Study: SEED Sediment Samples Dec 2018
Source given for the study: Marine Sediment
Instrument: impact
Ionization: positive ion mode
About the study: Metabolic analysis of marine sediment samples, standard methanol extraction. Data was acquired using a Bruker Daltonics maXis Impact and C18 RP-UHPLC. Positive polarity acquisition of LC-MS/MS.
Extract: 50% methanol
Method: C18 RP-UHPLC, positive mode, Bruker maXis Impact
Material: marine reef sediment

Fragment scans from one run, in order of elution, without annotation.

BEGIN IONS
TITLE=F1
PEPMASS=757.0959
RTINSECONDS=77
644.0090 100
645.0083 18
136.0717 11
634.6712 4
137.0741 4
END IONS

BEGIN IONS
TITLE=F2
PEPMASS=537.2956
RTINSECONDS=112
311.1275 100
329.1377 64
301.1441 22
283.1309 19
265.1231 15
312.1334 15
491.2923 12
330.1442 11
249.1570 7
492.2973 5
266.1232 3
END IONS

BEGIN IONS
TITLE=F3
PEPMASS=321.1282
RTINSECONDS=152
319.1359 100
261.1322 32
233.0688 22
277.0959 14
100.9905 13
189.0435 12
163.0297 11
262.1335 9
207.0509 9
145.0148 6
281.0416 6
136.9297 5
END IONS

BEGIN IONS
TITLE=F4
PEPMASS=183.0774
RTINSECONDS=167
145.0163 100
100.9905 72
163.0273 67
181.0374 23
161.0653 18
117.0387 17
119.0008 17
139.0507 16
143.0009 15
113.0363 13
126.0431 12
98.9748 10
112.9900 9
104.0299 9
82.9794 8
161.0131 7
137.0110 7
120.0049 6
END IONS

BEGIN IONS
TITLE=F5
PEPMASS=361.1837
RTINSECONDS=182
361.1832 100
END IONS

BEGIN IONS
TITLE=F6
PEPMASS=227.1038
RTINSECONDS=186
145.0163 100
189.0431 78
163.0274 71
207.0532 56
100.9911 54
161.0644 50
139.0508 37
183.0776 25
205.0906 19
119.0011 19
181.0376 16
126.0433 10
117.0380 10
143.0012 9
227.1039 9
148.0563 7
190.0456 5
225.0614 5
END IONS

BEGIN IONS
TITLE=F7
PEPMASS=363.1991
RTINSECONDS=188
363.1989 100
362.2416 21
END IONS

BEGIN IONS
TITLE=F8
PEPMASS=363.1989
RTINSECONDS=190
363.1986 100
362.2422 10
END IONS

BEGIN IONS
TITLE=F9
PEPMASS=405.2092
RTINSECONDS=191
405.2092 100
133.0870 1
END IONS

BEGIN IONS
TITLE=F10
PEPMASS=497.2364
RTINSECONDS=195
495.2417 100
437.2366 19
497.2375 12
438.2427 3
END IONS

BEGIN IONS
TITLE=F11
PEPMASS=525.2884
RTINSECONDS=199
525.2890 100
271.1296 1
END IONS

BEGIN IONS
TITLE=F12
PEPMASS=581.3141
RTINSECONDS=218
581.3137 100
566.4310 11
567.4244 4
548.4191 4
370.1610 2
227.1730 2
END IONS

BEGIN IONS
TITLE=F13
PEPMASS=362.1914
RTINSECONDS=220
362.1909 100
89.0591 26
133.0867 23
177.1134 17
359.6833 13
233.0673 13
189.0442 13
277.0954 9
161.0646 7
315.6612 7
207.0526 7
360.1897 6
145.0168 6
251.0779 6
190.0440 6
234.0713 5
163.0272 5
337.6691 5
END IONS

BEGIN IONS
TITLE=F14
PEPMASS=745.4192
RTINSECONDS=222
745.4195 100
133.0854 1
END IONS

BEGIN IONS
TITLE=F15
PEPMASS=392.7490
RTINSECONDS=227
89.0598 100
133.0852 84
177.1126 38
87.0432 11
221.1367 7
134.0889 6
124.0796 6
80.0545 6
73.0299 6
102.0666 5
90.0625 5
375.2038 4
131.0684 3
391.1935 3
331.1727 3
144.0784 3
391.2279 3
347.1745 3
END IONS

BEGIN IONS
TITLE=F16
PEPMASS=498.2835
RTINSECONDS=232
349.1833 100
89.0594 98
133.0851 91
437.2347 90
481.2644 85
393.2087 71
493.2624 58
449.2361 52
405.2098 43
305.1550 40
177.1111 30
482.2715 28
350.1883 22
261.1342 21
394.2136 16
361.1820 15
438.2385 15
494.2628 12
END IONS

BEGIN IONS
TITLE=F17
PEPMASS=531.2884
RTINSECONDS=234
531.2878 100
528.2783 10
528.7812 7
133.0848 3
437.2351 2
529.2800 2
89.0596 2
393.2099 2
525.2856 2
481.2620 2
349.1830 1
493.2618 1
449.2392 1
405.2110 1
305.1573 1
361.1829 1
529.7869 1
177.1106 1
END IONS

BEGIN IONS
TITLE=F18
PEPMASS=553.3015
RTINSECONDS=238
553.3010 100
550.2923 9
550.7931 5
133.0850 3
437.2376 2
551.2964 2
481.2632 2
89.0596 2
393.2113 2
525.2894 2
493.2642 1
537.2900 1
349.1830 1
305.1586 1
449.2361 1
438.2363 1
405.2100 1
261.1313 1
END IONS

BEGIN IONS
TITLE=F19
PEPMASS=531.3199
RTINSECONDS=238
494.2691 100
494.7726 82
133.0867 31
89.0595 26
495.2707 26
495.7723 10
177.1125 9
145.0849 7
87.0449 6
90.0631 4
510.2342 3
101.0594 3
131.0699 3
124.0794 2
496.2849 2
161.0941 2
END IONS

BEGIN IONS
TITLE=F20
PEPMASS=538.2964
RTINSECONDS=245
538.2959 100
133.0868 4
89.0585 3
177.1111 2
535.7839 2
503.3856 2
535.2877 2
144.0749 1
188.1046 1
365.2485 1
166.0881 1
287.1452 1
364.2473 1
196.0839 1
193.0486 1
504.3858 1
END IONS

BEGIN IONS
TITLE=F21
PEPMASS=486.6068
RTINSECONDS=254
89.0592 100
133.0850 92
481.2617 69
449.2347 44
437.2386 43
177.1120 35
405.2129 27
393.2108 26
349.1816 25
361.1850 22
221.1363 19
482.2615 17
144.0759 17
277.0980 14
102.0673 13
438.2378 13
431.2249 13
375.1995 12
END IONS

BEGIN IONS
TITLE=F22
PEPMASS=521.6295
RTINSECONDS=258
133.0864 100
89.0597 78
493.2654 50
481.2618 49
449.2342 43
437.2362 43
277.0960 35
233.0699 35
144.0773 33
393.2068 30
349.1827 26
251.0848 22
END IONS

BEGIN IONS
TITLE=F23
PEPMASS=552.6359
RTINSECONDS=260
552.6359 100
550.6295 22
550.9635 17
133.0861 9
89.0605 7
525.2875 4
493.2631 3
537.2842 3
177.1104 3
144.0755 3
233.0702 3
481.2597 2
437.2355 2
277.1000 2
405.2071 2
393.2079 1
449.2391 1
526.2983 1
END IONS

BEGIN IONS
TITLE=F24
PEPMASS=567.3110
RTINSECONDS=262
567.3104 100
565.3029 19
565.6372 13
177.1117 5
133.0847 5
89.0592 4
525.2872 3
481.2578 3
144.0759 3
537.2788 2
233.0676 2
349.1852 2
437.2318 2
221.1360 2
449.2323 2
493.2638 1
494.2664 1
305.1609 1
END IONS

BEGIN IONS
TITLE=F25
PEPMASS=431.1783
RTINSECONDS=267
431.1780 100
124.9371 16
287.0628 13
185.1144 4
288.0653 1
END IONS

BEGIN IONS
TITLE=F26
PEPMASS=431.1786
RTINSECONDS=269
431.1782 100
124.9370 16
287.0626 13
185.1154 6
288.0679 1
305.0736 1
140.0676 1
END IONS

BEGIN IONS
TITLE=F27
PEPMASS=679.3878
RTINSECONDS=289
679.3882 100
545.1598 10
533.1636 9
489.1996 6
199.1325 5
133.0871 3
505.1631 3
527.1413 3
546.1586 3
END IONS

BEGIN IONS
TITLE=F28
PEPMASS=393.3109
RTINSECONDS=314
266.2476 100
375.3022 51
393.3106 39
267.2507 18
376.3004 13
95.0852 9
147.1184 7
231.2090 6
80.9490 6
END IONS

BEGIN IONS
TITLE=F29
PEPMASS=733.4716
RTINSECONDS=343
733.4691 100
323.2571 10
731.4516 10
730.4480 5
321.2369 4
END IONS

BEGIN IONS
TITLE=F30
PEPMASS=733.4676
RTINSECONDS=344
733.4691 100
323.2553 7
731.4483 6
730.4365 4
80.9484 3
END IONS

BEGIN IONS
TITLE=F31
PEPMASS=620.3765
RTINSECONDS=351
540.0071 100
477.9890 39
558.0173 33
475.9931 21
455.9902 19
393.9699 17
415.9757 14
541.0090 12
413.9783 8
331.9538 7
351.9595 7
457.9843 5
395.9659 5
620.3768 5
353.9575 5
290.9300 4
309.9531 4
269.9368 4
END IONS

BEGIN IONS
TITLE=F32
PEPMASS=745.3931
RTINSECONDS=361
745.3948 100
278.8945 1
END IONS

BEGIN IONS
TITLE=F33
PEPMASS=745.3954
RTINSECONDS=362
745.3946 100
744.4316 1
END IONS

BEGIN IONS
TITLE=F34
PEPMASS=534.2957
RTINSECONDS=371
448.2223 100
149.0221 95
137.1316 91
284.1641 35
166.0503 33
154.1577 30
148.0389 25
449.2213 24
138.1353 20
302.1828 19
466.2294 19
534.2993 19
285.1663 16
283.1812 15
301.1917 15
430.2122 13
178.0495 12
95.0861 10
END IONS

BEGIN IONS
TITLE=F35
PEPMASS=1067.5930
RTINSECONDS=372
1067.5831 100
602.3601 17
466.2336 10
302.1761 7
766.4174 7
748.4044 6
603.3633 5
767.4170 5
749.4200 4
448.2200 4
449.2079 3
300.2056 3
902.5507 3
166.0477 3
137.1330 3
301.1932 2
467.2402 2
604.3741 2
END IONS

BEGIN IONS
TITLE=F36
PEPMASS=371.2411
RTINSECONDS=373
371.2411 100
288.4798 6
END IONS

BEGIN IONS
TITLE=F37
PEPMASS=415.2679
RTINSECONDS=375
415.2658 100
357.1500 11
END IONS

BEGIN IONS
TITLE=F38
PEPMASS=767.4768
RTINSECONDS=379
767.4756 100
744.4396 11
133.0840 9
307.2678 7
747.9279 5
744.7708 5
308.2727 4
158.9630 4
371.1743 4
END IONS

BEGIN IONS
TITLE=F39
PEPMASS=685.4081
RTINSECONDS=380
685.4028 100
133.0848 9
177.1121 7
307.2670 7
308.2684 6
569.3234 6
80.9466 5
END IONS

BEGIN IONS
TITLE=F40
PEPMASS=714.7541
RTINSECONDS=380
714.7532 100
670.7236 15
307.2611 11
308.2649 11
671.0696 10
166.0901 9
713.0767 7
89.0601 6
349.1764 6
142.9349 6
712.4253 6
101.0600 6
137.1326 6
177.1116 5
END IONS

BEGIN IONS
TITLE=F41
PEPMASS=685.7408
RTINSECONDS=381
685.7385 100
307.2655 22
308.2708 9
683.7338 9
683.3947 8
133.0858 8
89.0609 7
641.7194 7
641.3672 6
288.9265 6
642.0476 6
684.0718 6
95.0868 5
83.0506 5
216.9197 5
525.2812 5
99.0424 5
163.1523 4
END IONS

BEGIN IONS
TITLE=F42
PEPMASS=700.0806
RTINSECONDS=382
700.0794 100
307.2641 25
133.0864 12
698.4037 9
89.0598 8
308.2676 7
685.7297 4
684.8953 4
656.7255 4
698.0873 4
698.1683 4
226.9530 3
644.0189 3
END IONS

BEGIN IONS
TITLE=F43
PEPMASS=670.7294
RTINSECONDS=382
670.7285 100
307.2628 23
133.0836 8
89.0612 7
669.0583 6
652.3821 6
95.0839 6
481.2578 5
308.2655 4
627.3832 4
627.0346 4
569.3068 4
668.7187 3
END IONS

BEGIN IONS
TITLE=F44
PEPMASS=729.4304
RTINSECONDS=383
729.4285 100
307.2617 13
685.4010 7
133.0843 6
727.4258 6
727.7584 5
686.0618 4
686.4071 4
308.2650 3
715.0850 3
89.0612 2
525.2889 2
177.1131 2
685.7462 2
715.4194 2
481.2620 2
263.2467 2
166.0884 2
END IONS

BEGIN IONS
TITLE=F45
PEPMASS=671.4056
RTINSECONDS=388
671.4079 100
307.2613 8
646.3788 5
81.0709 5
627.0410 5
133.0872 5
95.0860 4
262.9201 4
646.0593 4
227.2036 4
END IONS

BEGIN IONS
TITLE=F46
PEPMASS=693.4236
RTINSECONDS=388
693.4195 100
690.4080 17
690.0704 8
133.0868 8
307.2602 8
690.7487 6
691.0613 4
646.7145 4
675.7338 3
691.4254 3
647.0534 3
226.9520 3
308.2635 3
690.9141 3
128.9549 3
158.9629 3
288.9229 3
671.0625 3
END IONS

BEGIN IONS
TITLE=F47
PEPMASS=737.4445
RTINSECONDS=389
737.4475 100
307.2609 8
734.4381 4
133.0865 3
734.7598 3
735.1022 3
734.0999 3
89.0593 2
690.3998 1
735.4362 1
427.1972 1
177.1109 1
200.9527 1
719.4193 1
537.2872 1
734.9428 1
END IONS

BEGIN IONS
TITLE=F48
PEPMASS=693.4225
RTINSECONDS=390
693.4213 100
690.4099 24
690.0748 14
307.2637 13
690.7419 10
691.0775 7
133.0857 4
691.4134 3
675.3994 3
646.3860 3
675.7308 3
646.0480 3
177.1125 2
308.2651 2
646.7213 2
89.0608 1
690.9193 1
676.0701 1
END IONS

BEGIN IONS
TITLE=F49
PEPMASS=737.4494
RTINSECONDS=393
737.4464 100
307.2631 14
734.4365 8
734.7717 6
133.0853 4
734.1015 3
308.2652 3
735.1051 3
734.9380 2
89.0601 2
735.4469 1
690.4058 1
177.1123 1
719.7592 1
671.4059 1
690.7386 1
690.0670 1
95.0847 1
END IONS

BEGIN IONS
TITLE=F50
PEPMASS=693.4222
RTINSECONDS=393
693.4207 100
690.4094 48
690.7445 29
690.0742 25
691.0751 15
307.2635 14
133.0853 5
646.3826 5
308.2655 4
89.0598 3
646.0496 3
691.4175 3
177.1108 3
675.4013 3
675.7372 3
646.7101 2
676.0643 2
691.7455 2
END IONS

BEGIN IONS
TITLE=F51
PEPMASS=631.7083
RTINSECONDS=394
631.7074 100
307.2630 13
587.3481 6
587.6801 5
308.2679 5
133.0855 5
629.7062 4
629.3650 4
481.2556 3
628.3889 3
89.0613 3
588.0170 2
619.3368 2
525.2794 2
630.0316 2
569.3096 2
613.3541 2
158.9649 2
END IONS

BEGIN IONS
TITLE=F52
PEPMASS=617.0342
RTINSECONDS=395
617.0320 100
540.0063 43
477.9876 17
307.2619 11
558.0151 11
455.9878 8
393.9686 8
413.9774 8
415.9738 7
89.0611 6
614.6874 6
475.9962 5
133.0878 5
457.9797 5
331.9494 4
573.0006 4
615.3495 4
289.9431 4
END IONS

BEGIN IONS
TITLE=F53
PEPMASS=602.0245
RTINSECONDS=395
602.0229 100
307.2644 10
284.1997 4
133.0864 3
308.2630 3
128.9526 3
89.0566 2
558.6615 2
558.0034 2
481.2598 2
177.1104 2
144.0751 2
393.2072 2
600.3386 2
END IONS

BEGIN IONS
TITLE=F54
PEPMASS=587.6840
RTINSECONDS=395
587.6815 100
307.2608 10
481.2563 4
308.2710 4
543.3241 4
END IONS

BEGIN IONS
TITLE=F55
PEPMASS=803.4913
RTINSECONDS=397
803.4879 100
307.2650 15
213.1850 9
181.0846 7
800.4754 6
737.9609 6
158.9632 5
737.4850 4
END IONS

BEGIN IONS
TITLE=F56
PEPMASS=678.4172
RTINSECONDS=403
678.4156 100
307.2628 6
612.3771 5
343.2202 3
612.8775 2
133.0850 1
613.3820 1
308.2686 1
621.3700 1
344.2269 1
166.0922 1
621.8718 1
676.4048 1
437.2360 1
END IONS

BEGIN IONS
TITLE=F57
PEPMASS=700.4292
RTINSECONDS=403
700.4288 100
634.3897 12
307.2639 6
634.8915 6
343.2255 6
635.3953 4
133.0854 4
226.9518 3
344.2257 3
697.4171 3
635.8973 2
308.2646 2
697.9285 2
178.1158 1
527.2709 1
371.1608 1
502.2714 1
616.3968 1
END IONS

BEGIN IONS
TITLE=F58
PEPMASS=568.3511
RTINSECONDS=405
568.3500 100
307.2617 6
308.2641 1
133.0866 1
89.0584 1
95.0856 1
502.3091 1
511.2927 1
565.8460 1
END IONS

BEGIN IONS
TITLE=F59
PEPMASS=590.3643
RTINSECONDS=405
590.3642 100
307.2618 7
524.3279 2
133.0842 2
308.2650 2
587.3763 1
95.0817 1
89.0593 1
177.1119 1
587.8539 1
524.8259 1
144.0747 1
263.2390 1
588.3491 1
128.9539 1
392.1832 1
569.3185 1
135.1182 1
END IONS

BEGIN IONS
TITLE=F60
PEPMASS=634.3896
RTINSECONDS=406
634.3895 100
631.4282 7
307.2631 6
133.0865 1
308.2630 1
630.4293 1
632.4273 1
568.3470 1
631.8794 1
89.0597 1
568.8455 1
END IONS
